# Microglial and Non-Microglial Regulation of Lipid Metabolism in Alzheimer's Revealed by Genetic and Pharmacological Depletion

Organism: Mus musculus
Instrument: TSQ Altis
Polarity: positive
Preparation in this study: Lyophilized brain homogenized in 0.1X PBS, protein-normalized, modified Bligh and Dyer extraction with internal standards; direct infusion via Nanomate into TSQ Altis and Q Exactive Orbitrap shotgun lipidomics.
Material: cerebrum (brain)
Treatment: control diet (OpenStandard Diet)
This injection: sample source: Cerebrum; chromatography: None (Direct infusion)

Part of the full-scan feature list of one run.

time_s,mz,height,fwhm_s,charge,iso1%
6,749.6,4.0e5,17,-,-
6,661.7,3.1e5,21,-,-
7,571.8,2.9e5,7,-,-
8,687.7,2.4e5,7,-,-
11,554.7,2.5e5,16,-,-
11,553.0,2.2e5,26,-,-
12,748.0,3.7e5,34,-,-
12,658.9,2.5e5,13,-,-
13,598.8,2.6e5,11,-,-
13,551.2,2.5e5,40,-,-
13,827.8,2.5e5,18,-,-
14,516.0,4.3e5,8,-,-
14,730.2,3.5e5,7,-,-
14,517.4,3.5e5,16,-,-
14,870.5,3.3e5,18,-,-
14,956.6,3.1e5,294,-,-
14,940.8,2.9e5,25,-,-
14,865.1,2.9e5,20,-,-
14,963.6,2.9e5,20,-,-
14,591.0,2.8e5,11,-,-
14,893.0,2.8e5,23,-,-
14,893.9,2.6e5,21,-,-
14,645.0,2.4e5,38,-,-
14,720.0,2.4e5,14,-,-
14,947.7,2.4e5,4,1,90
14,923.0,2.3e5,9,-,-
14,953.4,2.2e5,11,-,-
15,549.4,5.2e5,6,-,-
15,958.0,3.0e5,9,-,-
15,941.8,2.9e5,9,-,-
15,592.9,2.6e5,22,-,-
15,938.9,2.4e5,30,-,-
15,957.2,2.4e5,10,-,-
15,956.3,2.4e5,8,-,-
15,938.3,2.3e5,23,-,-
15,635.6,2.2e5,20,-,-
16,751.9,4.2e5,15,-,-
16,851.0,3.7e5,28,-,-
16,825.6,3.3e5,36,-,-
16,912.4,3.2e5,11,-,-
